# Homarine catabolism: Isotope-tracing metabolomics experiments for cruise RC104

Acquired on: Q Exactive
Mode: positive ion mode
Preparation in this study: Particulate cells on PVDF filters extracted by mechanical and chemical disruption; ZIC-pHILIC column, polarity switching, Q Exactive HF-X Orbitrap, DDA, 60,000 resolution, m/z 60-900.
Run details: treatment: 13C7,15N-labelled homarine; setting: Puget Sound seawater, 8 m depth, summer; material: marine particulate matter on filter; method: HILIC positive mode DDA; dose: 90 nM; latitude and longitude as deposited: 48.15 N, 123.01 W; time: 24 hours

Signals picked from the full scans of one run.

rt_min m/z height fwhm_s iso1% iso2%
14.09 137.0559 7.6e3 17 - -
14.09 225.0156 7.4e3 23 - -
14.09 317.0777 6.8e3 14 - -
14.11 171.9592 3.9e4 120 - -
14.11 173.9923 2.0e4 113 - -
14.11 237.0007 1.7e4 109 - -
14.11 128.9535 1.7e4 80 - -
14.11 187.1262 9.9e3 180 - -
14.11 112.0759 9.5e3 16 - -
14.11 165.1466 9.2e3 57 - -
14.11 230.2476 7.9e3 38 - -
14.11 99.0921 7.3e3 32 - -
14.14 198.0091 4.0e4 30 - -
14.14 328.9774 3.5e4 183 - -
14.14 153.0505 9.1e3 21 - -
14.14 186.0163 9.0e3 34 - -
14.14 147.0076 8.7e3 30 - -
14.14 497.9179 8.5e3 11 - -
14.14 196.9751 7.6e3 48 - -
14.14 115.0948 6.9e3 39 - -
14.16 154.9477 1.5e4 107 - -
14.16 303.9587 1.1e4 25 - -
14.16 236.9530 1.0e4 16 - -
14.16 390.9392 9.9e3 77 - -
14.16 256.9754 9.9e3 111 - -
14.16 436.3415 7.4e3 28 - -
14.16 315.0033 7.1e3 45 - -
14.16 364.0648 7.1e3 22 - -
14.16 324.2166 6.7e3 13 - -
14.18 123.3942 9.3e3 20 - -
14.18 88.1125 8.4e3 55 - -
14.18 167.0430 8.2e3 102 - -
14.18 206.9338 7.1e3 18 - -
14.21 453.9737 1.3e4 73 - -
14.21 222.0239 1.1e4 112 - -
14.21 242.9955 8.8e3 14 - -
14.21 88.0892 7.8e3 18 - -
14.23 142.0479 1.0e4 13 - -
14.23 133.0634 8.4e3 13 - -
14.23 300.9652 7.8e3 75 - -
14.23 362.9270 7.0e3 21 - -
14.26 77.0392 7.6e3 28 - -
14.26 110.0603 7.2e3 6 - -
14.26 125.0470 6.9e3 17 - -
14.28 282.9691 2.4e4 6 - -
14.28 684.2549 2.2e4 27 43 -
14.28 298.9467 1.8e4 4 - -
14.28 285.0040 8.9e3 18 - -
14.28 468.9045 8.5e3 28 - -
14.30 95.0495 4.3e4 11 - -
14.30 204.9939 3.6e4 11 - -
14.30 273.1264 1.2e4 80 - -
14.30 129.1022 9.0e3 27 - -
14.30 226.9764 9.0e3 9 - -
14.30 304.9946 7.5e3 18 - -
14.33 127.0390 7.5e3 26 - -
14.35 278.0633 1.0e4 35 - -
14.35 179.0635 7.5e3 13 - -
14.38 134.0964 7.2e3 11 - -
14.40 339.3446 2.4e4 42 - -
14.42 416.0789 1.1e4 19 - -
14.45 219.9778 2.0e4 30 - -
14.45 91.5428 1.2e4 27 - -
14.45 101.0794 8.5e3 11 - -
14.45 160.0227 8.4e3 27 - -
14.45 203.9940 7.9e3 33 - -
14.46 161.9703 3.6e4 35 - -
14.46 496.8649 1.7e4 40 - -
14.46 115.0602 1.7e4 47 - -
14.46 249.0256 1.3e4 21 - -
14.46 261.0367 1.1e4 36 - -
14.46 290.2685 9.4e3 16 - -
14.46 252.1438 9.0e3 53 - -
14.46 97.0845 8.6e3 77 - -
14.46 699.8069 8.2e3 15 - -
14.49 177.9479 2.7e4 36 - -
14.49 650.4999 2.1e4 18 - -
14.49 279.9608 1.5e4 24 - -
14.49 486.8579 1.0e4 30 - -
14.49 392.2871 9.4e3 73 - -
14.49 89.0602 8.9e3 15 - -
14.49 115.0948 8.4e3 9 - -
14.51 353.9971 2.1e4 17 - -
14.51 179.0095 2.0e4 24 - -
14.51 115.5573 1.9e4 25 - -
14.51 370.9016 1.2e4 15 - -
14.51 83.0381 1.0e4 34 - -
14.51 60.0673 8.5e3 24 - -
14.51 268.9506 7.9e3 18 - -
14.53 73.5323 4.4e4 226 - -
14.53 482.9644 3.7e4 21 - -
14.53 365.0193 3.0e4 17 - -
14.53 220.9703 2.7e4 33 - -
14.53 395.9510 2.3e4 17 - -
14.53 881.4863 2.1e4 13 52 -
14.53 814.8997 1.7e4 13 - -
14.53 698.9092 1.7e4 22 - -
14.53 232.9991 1.6e4 17 - -
14.53 295.9755 1.5e4 24 - -
14.53 111.5410 1.4e4 20 - -
14.53 823.4904 1.3e4 17 - -
14.53 472.8772 1.2e4 39 - -
14.53 461.9272 1.2e4 37 - -
14.53 264.0314 1.1e4 11 - -
14.53 128.0707 9.5e3 85 - -
14.53 427.9645 9.3e3 16 - -
14.53 483.9074 8.3e3 20 - -
14.53 142.0037 6.9e3 11 - -
14.55 765.4932 4.5e4 12 52 24
14.55 598.8918 3.8e4 18 - -
14.55 469.9181 3.4e4 18 - -
14.55 409.9311 2.5e4 16 - -
14.55 102.5358 1.9e4 33 - -
14.55 254.9725 1.8e4 18 - -
14.55 95.0475 1.6e4 21 - -
14.55 280.9575 1.3e4 28 - -
14.55 186.1852 1.3e4 27 - -
14.55 252.0128 1.2e4 17 - -
14.55 409.9686 1.1e4 20 - -
14.55 133.4255 1.0e4 16 - -
14.55 132.6316 1.0e4 17 - -
14.58 103.0506 4.3e4 31 - -
14.58 494.8683 4.3e4 39 35 -
14.58 261.9967 3.9e4 36 - -
14.58 116.0013 3.3e4 8 - -
14.58 364.0140 3.0e4 13 - -
14.58 296.9717 2.4e4 19 - -
14.58 448.8986 2.1e4 22 - -
14.58 651.4982 2.1e4 10 - -
14.58 199.1803 1.8e4 27 - -
14.58 336.0012 1.7e4 24 - -
14.58 577.9718 1.5e4 16 - -
14.58 551.8722 1.5e4 29 - -
14.58 153.9570 1.4e4 29 - -
14.58 535.5062 1.2e4 15 - -
14.58 279.1587 1.1e4 47 - -
14.58 252.0214 9.9e3 15 - -
14.58 321.9840 9.1e3 10 - -
14.58 139.9788 8.2e3 26 - -
14.58 226.1798 8.1e3 29 - -
14.60 420.9008 4.3e4 46 33 46
14.60 597.9583 3.9e4 20 - -
14.60 60.0581 3.9e4 40 - -
14.60 310.9521 3.1e4 17 - -
14.60 249.0181 3.0e4 21 - -
14.60 713.8857 2.8e4 17 - -
14.60 712.9519 2.4e4 21 - -
14.60 880.4872 2.3e4 14 - -
14.60 278.0115 2.1e4 32 - -
14.60 263.9938 2.1e4 35 - -
14.60 220.0235 2.1e4 32 - -
14.60 511.8948 2.0e4 42 - -
14.60 711.9883 2.0e4 18 - -
14.60 585.8745 1.6e4 42 - -
14.60 625.8392 1.5e4 33 - -
14.60 245.0203 1.4e4 36 - -
14.60 485.8952 1.3e4 16 - -
14.60 609.8620 1.2e4 31 - -
14.60 181.1626 1.2e4 24 - -
14.60 690.9695 1.1e4 9 - -
14.60 827.9454 1.1e4 22 - -
14.60 239.0180 9.0e3 24 - -
14.60 95.0859 8.7e3 64 - -
14.60 320.9871 8.5e3 14 - -
14.60 398.9099 7.8e3 21 - -
14.62 367.9580 4.5e4 21 - -
14.62 468.9216 3.1e4 21 - -
14.62 826.8841 3.0e4 18 - -
14.62 276.0527 2.5e4 16 - -
14.62 216.0963 2.0e4 62 - -
14.62 584.9114 1.9e4 18 - -
14.62 134.0321 1.7e4 21 - -
14.62 436.8784 1.6e4 47 - -
14.62 231.9943 1.5e4 17 - -
14.62 296.9345 1.3e4 27 - -
14.62 464.8765 1.1e4 21 - -
14.62 83.5364 1.1e4 50 - -
14.62 828.8807 1.1e4 21 - -
14.62 222.9867 9.6e3 20 - -
14.62 462.9784 9.6e3 17 - -
14.62 584.8130 9.5e3 20 - -
14.62 716.8325 7.5e3 12 - -
14.62 391.0463 7.2e3 14 - -
14.62 132.9995 7.0e3 14 - -
14.64 367.9705 4.4e4 24 - -
14.64 345.9882 3.6e4 18 - -
14.64 235.9503 3.0e4 23 - -
14.64 252.9642 2.3e4 24 - -
14.64 510.8459 2.0e4 31 - -
14.64 95.5459 2.0e4 56 - -
14.64 370.9387 1.7e4 21 - -
14.64 297.0564 1.6e4 28 - -
14.64 222.9674 1.3e4 33 - -
14.64 112.0997 1.2e4 27 - -
14.64 513.8914 9.5e3 19 - -
14.64 585.8620 8.8e3 19 - -
14.64 133.0971 8.0e3 12 - -
14.64 240.1421 7.5e3 31 - -
14.64 117.1024 7.4e3 23 - -
14.64 133.1084 6.7e3 7 - -
14.66 264.0132 3.9e4 30 - -
14.66 470.8809 3.7e4 42 - -
14.66 90.5263 2.6e4 33 - -
14.66 699.9055 2.1e4 18 - -
14.66 195.9586 1.8e4 16 - -
14.66 180.0727 1.4e4 28 - -
14.66 91.0547 1.3e4 51 - -
14.66 234.1850 1.3e4 9 - -
14.66 251.9153 1.2e4 26 - -
14.66 700.8542 1.1e4 17 - -
14.66 354.9239 9.8e3 13 - -
14.66 235.9378 8.8e3 13 - -
14.66 133.0634 7.3e3 30 - -
14.69 134.1175 1.2e4 43 - -
14.69 98.0716 1.0e4 65 - -
14.69 297.8971 9.2e3 40 - -
14.69 294.9459 8.9e3 12 - -
14.71 400.9114 2.0e4 49 - -
14.71 179.9810 1.6e4 33 - -
14.71 96.0448 9.7e3 33 - -
14.71 178.1225 9.1e3 81 - -
14.73 222.0109 1.6e4 28 - -
14.73 142.0479 1.0e4 28 - -
14.73 125.1074 9.8e3 8 - -
14.73 193.1335 8.3e3 31 - -
14.75 215.0871 4.2e4 4 - -
14.75 206.9903 1.1e4 37 - -
14.75 138.0548 7.7e3 34 - -
14.75 101.0794 7.2e3 27 - -
14.75 179.0636 6.9e3 13 - -
14.77 215.0890 2.1e4 74 - -
14.77 379.9375 1.6e4 51 - -
14.77 256.2632 1.3e4 71 - -
14.77 385.9346 1.0e4 51 - -
14.80 363.9600 1.6e4 39 - -
14.80 115.0948 7.6e3 9 - -
14.82 182.0330 1.3e4 13 - -
14.82 343.2951 1.2e4 55 - -
14.82 281.9196 1.2e4 47 - -
14.82 338.9237 1.0e4 47 - -
14.82 219.0472 6.7e3 20 - -
14.84 700.8693 1.6e4 33 - -
14.84 73.0784 6.7e3 24 - -
14.86 208.1695 8.5e3 20 - -
14.88 349.9678 1.0e4 40 - -
14.90 202.0854 1.2e4 13 - -
14.93 213.0983 3.9e4 28 - -
14.93 270.1480 3.9e4 8 - -
14.93 396.9134 3.7e4 43 - -
14.93 284.1965 2.6e4 161 - -
14.93 189.0902 2.3e4 12 - -
14.93 396.3943 1.2e4 15 - -
14.93 520.3550 1.1e4 10 - -
14.93 290.2688 7.0e3 13 - -
14.95 257.1527 2.0e4 18 - -
14.95 486.8577 9.6e3 5 - -
14.95 101.0349 9.1e3 21 - -
14.95 493.9569 8.1e3 11 - -
14.97 304.9955 8.6e3 17 - -
14.97 165.1466 8.5e3 135 - -
15.00 384.9338 3.5e4 49 - -
15.00 322.9460 2.6e4 28 - -
15.00 215.0889 2.0e4 74 - -
15.00 142.9385 1.6e4 44 - -
15.00 386.9310 1.4e4 12 - -
15.00 344.9155 1.1e4 14 - -
15.00 304.9771 1.1e4 26 - -
15.00 401.8687 8.0e3 6 - -
15.00 516.8500 8.0e3 7 - -
15.00 109.0763 6.7e3 12 - -
15.02 284.0033 3.8e4 38 29 -
15.02 240.9563 2.4e4 38 - -
15.02 406.9158 1.3e4 7 - -
15.02 468.9038 1.2e4 14 - -
15.02 260.9874 1.0e4 24 - -
15.02 303.9016 7.7e3 11 - -
15.05 258.9544 2.5e4 33 - -
15.05 195.0249 1.9e4 57 - -
15.05 343.9706 8.2e3 30 - -
15.05 141.1133 7.1e3 17 - -
15.07 348.9669 4.4e4 46 - -
15.07 298.9469 1.9e4 40 - -
15.07 350.9643 1.6e4 29 - -
15.07 283.9700 8.8e3 42 - -
15.07 327.9931 8.4e3 49 - -
15.07 286.9665 7.7e3 24 - -
15.09 242.9769 1.9e4 37 - -
15.09 158.9860 1.3e4 98 - -
15.09 226.9765 1.2e4 44 - -
15.09 357.9713 1.1e4 25 - -
15.09 284.9668 1.1e4 10 - -
15.09 122.6880 1.1e4 65 - -
15.09 450.9472 1.0e4 17 - -
15.09 123.3942 1.0e4 54 - -
15.09 274.9318 7.9e3 32 - -
15.09 178.0824 7.0e3 40 - -
15.11 299.9808 3.3e4 72 - -
15.11 364.9445 1.9e4 28 - -
15.11 489.9404 6.7e3 15 - -
15.13 282.9693 3.1e4 45 - -
15.13 204.9947 1.9e4 14 - -
15.13 223.9449 1.6e4 37 - -
15.13 162.9843 1.2e4 27 - -
15.13 319.1140 7.8e3 61 - -
15.13 111.5410 7.7e3 18 - -
15.13 141.0220 7.4e3 86 - -
15.16 241.9428 1.2e4 37 - -
15.16 286.0008 1.1e4 49 - -
15.16 141.0062 1.1e4 14 - -
15.16 225.9796 1.0e4 56 - -
15.16 142.0477 9.2e3 11 - -
15.16 123.0152 7.3e3 47 - -
15.18 150.0266 6.8e3 30 - -
15.20 257.9203 1.5e4 32 - -
15.20 199.1692 8.8e3 21 - -
15.25 473.9631 1.3e4 46 41 -
15.25 99.9709 8.0e3 66 - -
15.25 112.0872 7.5e3 30 - -
15.25 290.2686 7.4e3 14 - -
15.27 384.4024 9.7e3 40 - -
15.27 244.1905 6.8e3 8 - -
15.30 468.9041 8.2e3 17 - -
15.30 311.9658 6.7e3 17 - -
15.31 117.1023 9.2e3 71 - -
15.31 99.0920 7.8e3 28 - -
15.34 341.9937 7.2e3 43 - -
15.36 281.9352 1.2e4 32 - -
15.36 123.1122 8.4e3 12 - -
15.36 90.0554 7.7e3 18 - -
15.39 123.0654 8.1e3 75 - -
15.39 74.5311 7.3e3 43 - -
15.39 119.0358 6.7e3 16 - -
15.41 201.0388 1.7e4 46 - -
15.41 358.2008 8.2e3 39 - -
15.41 75.0941 7.1e3 46 - -
15.41 439.9936 6.9e3 18 - -
15.41 242.9955 6.9e3 23 - -
15.43 308.0906 8.9e3 22 - -
15.43 141.0058 8.2e3 27 - -
15.43 229.1989 7.4e3 72 - -
15.46 170.0268 9.5e3 107 - -
15.46 137.0559 6.8e3 61 - -
15.48 182.0337 1.3e4 10 - -
15.48 117.0660 8.0e3 142 - -
15.48 147.0076 7.1e3 68 - -
15.48 125.0469 7.1e3 17 - -
15.53 77.0392 1.2e4 76 - -
15.53 153.0505 7.6e3 19 - -
15.55 186.0358 9.9e3 92 - -
15.55 349.9677 7.4e3 17 - -
15.57 123.0488 2.3e4 9 - -
15.57 390.9391 7.6e3 29 - -
15.57 158.1539 6.9e3 56 - -
15.57 106.0378 6.8e3 40 - -
15.64 81.5211 1.5e4 54 - -
15.64 123.0153 6.8e3 20 - -
15.67 203.1502 1.2e4 32 - -
15.67 142.0021 8.5e3 153 - -
15.67 178.0823 7.2e3 10 - -
15.69 111.5410 7.9e3 16 - -
15.72 143.0301 2.8e4 155 - -
15.72 436.3416 8.4e3 54 - -
15.72 132.9658 7.7e3 47 - -
15.72 536.1645 7.1e3 11 - -
15.74 217.0068 8.0e3 28 - -
15.76 73.5323 3.4e4 123 - -
15.76 88.0885 7.2e3 8 - -
15.78 141.0059 8.8e3 35 - -
15.81 134.0963 7.7e3 18 - -
15.81 193.1334 7.0e3 54 - -
15.81 138.0548 6.8e3 43 - -
15.81 330.9750 6.8e3 11 - -
15.81 268.9769 6.8e3 21 - -
15.83 114.9555 1.1e4 69 - -
15.83 224.0364 9.1e3 83 - -
15.83 101.0794 7.2e3 46 - -
15.83 418.9514 6.9e3 32 - -
15.85 123.3943 1.0e4 10 - -
15.85 497.9179 8.4e3 127 - -
15.85 438.9974 7.6e3 40 - -
15.88 141.0060 8.5e3 28 - -
15.88 89.0602 8.4e3 136 - -
15.88 101.0349 8.2e3 113 - -
15.90 111.5410 7.5e3 15 - -
15.90 184.0739 6.9e3 15 - -
15.92 99.0407 1.2e4 22 - -
15.92 166.0733 9.8e3 40 - -
15.92 219.0472 9.0e3 89 - -
15.95 163.0752 9.2e3 15 - -
15.95 74.5311 6.9e3 15 - -
15.97 167.0430 8.1e3 206 - -
15.97 244.9343 8.0e3 53 - -
15.99 199.1691 6.9e3 45 - -
16.01 178.0824 7.5e3 9 - -
16.01 226.1799 7.3e3 63 - -
16.04 542.9398 1.0e4 21 - -
16.04 160.0124 9.6e3 89 - -
16.04 90.0554 6.7e3 21 - -
16.08 83.5364 1.1e4 22 - -
16.08 105.0742 1.0e4 52 - -
